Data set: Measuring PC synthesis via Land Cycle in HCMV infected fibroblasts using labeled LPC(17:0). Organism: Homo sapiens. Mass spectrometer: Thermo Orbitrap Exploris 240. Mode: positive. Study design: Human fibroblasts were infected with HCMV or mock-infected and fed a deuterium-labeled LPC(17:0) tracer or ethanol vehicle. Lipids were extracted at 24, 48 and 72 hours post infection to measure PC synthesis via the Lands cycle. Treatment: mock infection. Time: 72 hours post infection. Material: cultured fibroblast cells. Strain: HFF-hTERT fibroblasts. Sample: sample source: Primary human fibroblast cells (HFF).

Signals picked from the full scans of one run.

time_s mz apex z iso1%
67 350.893 5.0e4 - -
84 278.893 4.1e4 - -
85 600.552 7.3e4 - -
85 544.591 6.1e4 - -
85 540.597 5.9e4 - -
85 484.635 5.9e4 - -
85 598.556 5.4e4 - -
85 366.721 5.4e4 - -
85 368.718 4.7e4 - -
85 426.677 4.5e4 - -
86 658.511 1.3e5 - -
86 716.470 8.4e4 - -
86 1068.215 7.5e4 - -
86 542.594 7.1e4 - -
86 660.508 7.1e4 - -
86 424.680 6.5e4 - -
86 602.549 6.0e4 - -
86 1066.219 5.5e4 - -
86 776.426 4.8e4 - -
87 718.467 7.9e4 - -
87 490.652 3.1e5 - -
87 488.655 2.3e5 - -
87 372.738 2.1e5 - -
87 754.707 1.4e5 - -
87 761.660 1.3e5 - -
87 1294.235 8.0e4 - -
87 544.617 7.7e4 - -
87 835.238 7.4e4 - -
87 742.799 7.1e4 - -
87 602.575 7.1e4 - -
87 751.749 6.5e4 - -
87 740.803 5.2e4 - -
87 422.217 4.5e4 - -
88 666.525 2.5e5 - -
88 722.487 1.8e5 - -
88 492.649 1.8e5 - -
88 668.522 1.5e5 - -
88 781.444 1.2e5 - -
88 745.758 1.1e5 - -
88 486.658 1.1e5 - -
